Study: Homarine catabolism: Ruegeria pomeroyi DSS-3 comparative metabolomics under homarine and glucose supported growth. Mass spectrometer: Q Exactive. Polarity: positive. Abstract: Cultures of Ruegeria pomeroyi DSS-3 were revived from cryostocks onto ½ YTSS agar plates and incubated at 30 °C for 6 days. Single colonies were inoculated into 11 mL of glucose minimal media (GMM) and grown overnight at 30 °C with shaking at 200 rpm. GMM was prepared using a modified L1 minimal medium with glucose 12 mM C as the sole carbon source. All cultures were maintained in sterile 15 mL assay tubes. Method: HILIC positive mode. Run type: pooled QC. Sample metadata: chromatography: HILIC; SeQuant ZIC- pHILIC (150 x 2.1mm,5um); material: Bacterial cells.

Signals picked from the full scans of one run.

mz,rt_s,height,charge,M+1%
124.1002,813,1.1e5,-,-
111.0919,813,1.1e5,-,-
84.0449,813,1.0e5,-,-
161.0921,813,6.2e4,-,-
144.0655,813,5.4e4,-,-
117.1025,813,4.5e4,-,-
117.0661,813,4.4e4,-,-
115.0868,813,3.8e4,-,-
109.0763,813,3.5e4,-,-
143.0813,813,2.3e4,-,-
192.0242,813,2.2e4,-,-
153.0902,814,1.4e5,-,-
124.1001,814,1.4e5,-,-
111.0919,814,1.3e5,-,-
89.0714,814,1.2e5,-,-
73.0767,814,1.1e5,-,-
98.0717,814,9.3e4,-,-
117.1137,814,9.3e4,-,-
117.1025,814,8.7e4,-,-
102.0665,814,8.6e4,-,-
117.0661,814,8.0e4,-,-
99.0557,814,7.8e4,-,-
115.0868,814,7.3e4,-,-
113.0712,814,6.8e4,-,-
127.0866,814,6.3e4,-,-
76.0763,814,5.1e4,-,-
89.0351,814,5.0e4,-,-
80.9484,814,4.5e4,-,-
129.1023,814,4.4e4,-,-
131.0816,814,3.7e4,-,-
102.0553,814,3.5e4,-,-
100.0509,814,3.4e4,-,-
140.0818,814,3.4e4,-,-
128.0819,814,3.3e4,-,-
99.0921,814,3.3e4,-,-
122.0714,814,2.3e4,-,-
119.0832,814,1.9e4,-,-
132.0768,814,1.8e4,-,-
164.0668,815,6.5e4,-,-
299.0847,815,2.2e4,-,-
277.1031,816,9.2e4,1,12
283.0187,816,6.5e4,-,-
278.0634,816,3.2e4,-,-
261.0369,816,2.0e4,-,-
98.9846,816,2.9e4,-,-
127.0390,816,2.9e4,-,-
225.0157,816,3.4e4,-,-
84.0450,818,1.3e5,-,-
103.0870,818,9.5e4,-,-
161.0920,818,7.9e4,-,-
117.1025,818,7.5e4,-,-
144.0655,818,6.4e4,-,-
109.0763,818,5.7e4,-,-
129.1023,818,5.3e4,-,-
115.0868,818,5.2e4,-,-
127.0867,818,5.1e4,-,-
113.0712,818,5.1e4,-,-
117.0661,818,4.7e4,-,-
140.0818,818,3.8e4,-,-
122.0714,818,3.3e4,-,-
131.0816,818,3.3e4,-,-
112.0872,818,3.1e4,-,-
100.0509,818,2.7e4,-,-
145.0971,818,2.3e4,-,-
99.0921,818,2.2e4,-,-
128.0819,818,2.2e4,-,-
192.0243,818,2.2e4,-,-
138.0549,818,2.1e4,-,-
305.0006,818,2.3e4,-,-
138.0912,819,5.1e4,-,-
360.9960,819,2.5e4,-,-
84.0449,820,1.3e5,-,-
124.1001,820,1.3e5,-,-
111.0919,820,1.2e5,-,-
98.0717,820,8.9e4,-,-
103.0869,820,8.2e4,-,-
126.1026,820,7.9e4,-,-
85.0765,820,6.8e4,-,-
69.0454,820,6.7e4,-,-
117.0661,820,6.2e4,-,-
117.1024,820,6.0e4,-,-
144.0654,820,5.5e4,-,-
115.0868,820,5.4e4,-,-
153.0903,820,5.3e4,-,-
73.0767,820,4.4e4,-,-
127.0866,820,4.3e4,-,-
129.1022,820,4.0e4,-,-
126.0663,820,3.7e4,-,-
140.0818,820,3.7e4,-,-
80.9484,820,3.6e4,-,-
143.0812,820,3.5e4,-,-
102.0553,820,3.4e4,-,-
112.0872,820,3.2e4,-,-
192.0242,820,3.1e4,-,-
109.0763,820,3.1e4,-,-
100.0509,820,2.9e4,-,-
99.0921,820,2.5e4,-,-
128.0819,820,2.4e4,-,-
64.0165,823,1.1e5,-,-
138.0912,823,4.9e4,-,-
263.0873,823,2.1e4,-,-
60.0674,823,2.0e4,-,-
97.9917,825,1.3e5,-,-
117.1024,825,1.3e5,-,-
117.0661,825,1.2e5,-,-
113.0711,825,1.2e5,-,-
115.0868,825,1.1e5,-,-
85.0765,825,1.1e5,-,-
69.0454,825,9.6e4,-,-
109.0763,825,8.9e4,-,-
127.0866,825,8.0e4,-,-
99.0557,825,7.9e4,-,-
143.0811,825,7.7e4,-,-
129.1023,825,7.7e4,-,-
89.0714,825,7.4e4,-,-
113.1075,825,7.4e4,-,-
124.0869,825,7.1e4,-,-
140.0817,825,7.0e4,-,-
153.0901,825,6.8e4,-,-
73.0767,825,6.6e4,-,-
102.0553,825,6.2e4,-,-
114.0664,825,6.0e4,-,-
102.0665,825,5.7e4,-,-
126.0662,825,5.5e4,-,-
123.0554,825,5.4e4,-,-
122.0714,825,5.4e4,-,-
100.0509,825,5.3e4,-,-
155.0538,825,5.2e4,-,-
112.0871,825,5.2e4,-,-
99.0920,825,5.0e4,-,-
128.0818,825,4.9e4,-,-
145.0971,825,4.5e4,-,-
129.0659,825,4.4e4,-,-
138.0662,825,4.3e4,-,-
125.0710,825,4.3e4,-,-
76.0763,825,4.2e4,-,-
162.0759,825,4.1e4,-,-
110.0715,825,4.0e4,-,-
80.9484,825,3.9e4,-,-
192.0242,825,3.9e4,-,-
268.1039,825,3.2e4,-,-
146.0923,825,3.2e4,-,-
138.0549,825,3.0e4,-,-
202.1801,825,3.0e4,-,-
123.1153,825,2.7e4,-,-
156.0767,825,2.6e4,-,-
85.0402,825,2.6e4,-,-
150.1025,825,2.5e4,-,-
113.0347,825,2.3e4,-,-
127.0502,825,2.3e4,-,-
119.0826,825,2.1e4,-,-
132.0768,825,2.0e4,-,-
159.0763,825,1.8e4,-,-
153.0770,825,1.8e4,-,-
133.0608,825,1.8e4,-,-
138.0912,825,4.5e4,-,-
183.9650,827,8.9e4,-,-
340.0807,827,5.9e4,-,-
180.8943,827,4.9e4,-,-
508.0030,827,4.7e4,-,-
284.8696,827,3.3e4,-,-
140.0211,827,2.2e4,-,-
204.9129,827,2.1e4,-,-
239.9225,827,2.1e4,-,-
157.0284,827,2.1e4,-,-
272.1424,827,2.0e4,-,-
193.1587,827,1.9e4,-,-
240.9565,827,2.6e4,-,-
340.8649,827,2.5e4,-,-
220.9157,829,5.3e4,-,-
382.8369,829,3.3e4,-,-
398.8114,829,1.8e4,-,-
158.9124,829,4.7e4,-,-
240.9057,829,2.3e4,-,-
278.8616,830,5.3e4,-,-
338.9238,830,1.8e4,-,-
138.0913,830,5.3e4,-,-
377.8815,830,1.8e4,-,-
257.9322,832,6.2e4,-,-
215.0808,833,9.9e4,-,-
372.9261,835,2.2e4,-,-
136.0617,836,1.3e5,-,-
614.1618,838,6.5e4,-,-
186.9557,838,1.9e4,-,-
277.1028,839,1.2e5,1,11
88.0762,839,7.4e4,-,-
259.0917,839,2.2e4,-,-
669.0787,839,8.5e4,1,28
100.0761,840,8.3e4,-,-
191.1025,840,5.6e4,-,-
75.0559,841,8.3e4,-,-
674.0730,841,3.0e4,-,-
615.1560,841,2.9e4,-,-
128.0707,841,3.4e4,-,-
307.0829,842,3.6e4,-,-
102.1281,842,7.4e4,-,-
177.0450,842,2.3e4,-,-
712.1289,843,2.0e4,-,-
88.1126,843,2.8e4,-,-
115.1232,843,3.5e4,-,-
711.1264,844,7.1e4,-,-
141.0736,844,5.3e4,-,-
69.0454,844,5.0e4,-,-
147.0763,844,3.0e4,-,-
124.0999,844,2.7e4,-,-
117.0661,844,2.5e4,-,-
181.0112,844,2.5e4,-,-
73.0767,844,2.4e4,-,-
117.1024,844,2.0e4,-,-
256.2632,844,2.0e4,-,-
767.0458,845,2.0e4,-,-
84.0643,845,7.3e4,-,-
244.0235,845,2.1e4,-,-
124.0869,845,2.0e4,-,-
712.9524,846,2.9e4,-,-
480.0043,846,1.3e5,-,-
260.0010,846,9.2e4,-,-
367.9707,846,6.2e4,-,-
575.9764,846,4.9e4,-,-
179.0095,846,4.0e4,-,-
597.9585,846,3.9e4,-,-
460.9820,846,3.5e4,-,-
333.9682,846,3.4e4,-,-
249.0199,847,5.1e4,-,-
153.9569,847,3.0e4,-,-
881.4867,847,2.9e4,-,-
268.9507,847,1.8e4,-,-
708.9960,847,4.9e4,-,-
345.9883,847,2.8e4,-,-
93.0452,847,1.8e4,-,-
250.0256,847,4.9e4,-,-
650.4998,847,2.1e4,-,-
254.9727,847,1.8e4,-,-
123.0999,847,8.2e4,-,-
134.0271,847,4.6e4,-,-
116.0014,847,3.4e4,-,-
407.9355,847,1.8e4,-,-
365.0104,848,1.1e5,-,-
134.0247,848,4.8e4,-,-
765.4944,848,3.6e4,-,-
364.0131,848,3.1e4,-,-
481.9033,848,2.6e4,-,-
80.0501,848,5.2e4,-,-
880.4877,848,2.8e4,-,-
290.2686,848,1.9e4,-,-
709.9934,848,1.1e5,-,-
232.9907,849,4.8e4,-,-
366.9091,849,3.2e4,-,-
135.0319,849,6.1e4,-,-
766.4928,849,2.7e4,-,-
60.0581,849,9.3e4,-,-
482.9647,849,4.2e4,-,-
235.9504,849,3.1e4,-,-
218.9745,850,4.3e4,-,-
210.0581,850,1.9e4,-,-
138.0912,850,5.7e4,1,10
292.9417,850,4.7e4,-,-
229.1989,857,2.5e4,-,-
248.0763,858,3.8e4,-,-
372.9261,860,2.3e4,-,-
215.0808,861,8.8e4,-,-
176.9614,861,2.7e4,-,-
136.0617,861,9.7e4,-,-
240.9057,862,1.9e4,-,-
257.9322,863,6.2e4,-,-
220.9158,863,5.1e4,-,-
338.9238,863,2.0e4,-,-
183.9650,864,8.0e4,-,-
278.8616,864,5.5e4,-,-
158.9124,865,5.2e4,-,-
147.0763,865,1.8e4,-,-
382.8366,865,3.2e4,-,-
398.8113,866,1.9e4,-,-
340.8648,867,2.1e4,-,-
356.0756,868,1.8e4,-,-
240.9565,869,3.4e4,-,-
284.8696,872,2.9e4,-,-
102.1281,872,1.3e5,1,5
198.9434,872,2.3e4,-,-
90.0554,873,1.9e4,-,-
148.0603,874,1.2e5,-,-
105.0743,875,3.5e4,-,-
318.8924,875,1.8e4,-,-
190.1073,875,7.8e4,-,-
88.0762,876,8.8e4,-,-
259.1473,879,2.2e4,-,-
100.0761,880,8.2e4,-,-
180.8943,886,5.5e4,-,-
239.9225,886,2.2e4,-,-
261.1207,889,2.2e4,-,-
234.0769,898,5.3e4,-,-
204.9129,907,2.0e4,-,-
98.0716,909,1.4e5,-,-
117.1024,909,1.3e5,-,-
117.0660,909,1.3e5,-,-
113.0711,909,1.3e5,-,-
126.1026,909,1.2e5,-,-
99.0556,909,1.2e5,-,-
115.0868,909,1.2e5,-,-
102.0665,909,1.2e5,-,-
127.0866,909,9.2e4,-,-
153.0901,909,8.9e4,-,-
133.0277,909,8.5e4,-,-
176.1392,909,8.0e4,-,-
84.0449,909,7.4e4,-,-
129.1023,909,7.1e4,-,-
89.0350,909,6.4e4,-,-
76.0763,909,6.4e4,-,-
99.0920,909,5.9e4,-,-
113.1075,909,5.8e4,-,-
100.0509,909,5.3e4,-,-
112.0871,909,4.7e4,-,-
114.0664,909,4.3e4,-,-
126.0662,909,4.3e4,-,-
119.0823,909,3.9e4,-,-
146.0926,909,3.5e4,-,-
102.0553,909,3.5e4,-,-
129.0659,909,3.3e4,-,-
252.9770,909,3.0e4,-,-
286.2485,909,2.6e4,-,-
132.0768,909,2.6e4,-,-
84.0562,909,2.3e4,-,-
115.0504,909,2.0e4,-,-
150.1025,909,1.8e4,-,-
64.0165,911,4.2e4,-,-
105.0426,911,3.5e4,-,-
126.1025,912,1.4e5,-,-
89.0714,912,1.4e5,-,-
115.0867,912,1.3e5,-,-
99.0556,912,1.2e5,-,-
124.1000,912,1.2e5,-,-
127.0866,912,1.2e5,-,-
84.0449,912,1.1e5,-,-
73.0766,912,1.1e5,-,-
102.0665,912,1.1e5,-,-
136.0617,912,1.1e5,-,-
129.1022,912,8.8e4,-,-
153.0901,912,7.6e4,-,-
133.0277,912,7.4e4,-,-
140.0816,912,7.0e4,-,-
124.0869,912,6.2e4,-,-
89.0350,912,6.0e4,-,-
113.1075,912,6.0e4,-,-
99.0920,912,5.7e4,-,-
76.0763,912,5.5e4,-,-
114.0664,912,5.5e4,-,-
126.0662,912,5.5e4,-,-
112.0871,912,5.3e4,-,-
100.0509,912,5.3e4,-,-
119.0818,912,5.0e4,-,-
109.0762,912,4.8e4,-,-
144.0654,912,4.6e4,-,-
145.0970,912,4.6e4,-,-
112.0508,912,4.4e4,-,-
146.0923,912,4.2e4,-,-
129.0658,912,4.1e4,-,-
110.0715,912,4.0e4,-,-
122.0713,912,4.0e4,-,-
102.0552,912,4.0e4,-,-
85.0401,912,3.4e4,-,-
103.0505,912,3.2e4,-,-
138.0661,912,3.2e4,-,-
125.0709,912,3.1e4,-,-
91.0506,912,3.1e4,-,-
156.0767,912,3.0e4,-,-
257.9321,912,2.7e4,-,-
252.9768,912,2.7e4,-,-
132.0768,912,2.6e4,-,-
158.1174,912,2.6e4,-,-
150.1024,912,2.4e4,-,-
123.1152,912,2.1e4,-,-
88.0510,912,2.0e4,-,-
115.0503,912,2.0e4,-,-
125.0822,912,1.9e4,-,-
170.1286,912,1.8e4,-,-
117.1136,912,7.3e4,-,-
138.0913,912,5.4e4,-,-
142.9480,929,5.6e4,-,-
138.0912,932,4.5e4,1,12
102.1281,932,6.1e4,-,-
60.0581,934,4.4e4,-,-
111.0686,935,2.4e4,-,-
60.0581,936,4.8e4,-,-
60.0581,937,4.8e4,1,10
220.9252,942,4.9e4,-,-
138.0912,943,4.3e4,1,11
136.0617,945,7.1e4,1,8
111.0686,946,2.9e4,-,-
316.1880,946,1.8e4,-,-
136.0617,947,6.8e4,-,-
60.0581,947,4.9e4,-,-
278.9029,947,3.3e4,-,-
60.0581,948,5.0e4,-,-
100.0761,949,8.1e4,-,-
60.0581,950,5.4e4,-,-
138.0912,950,4.3e4,-,-
111.0686,951,3.2e4,-,-
164.1262,951,4.2e4,-,-
141.1133,953,4.8e4,-,-
100.0761,954,7.7e4,1,10
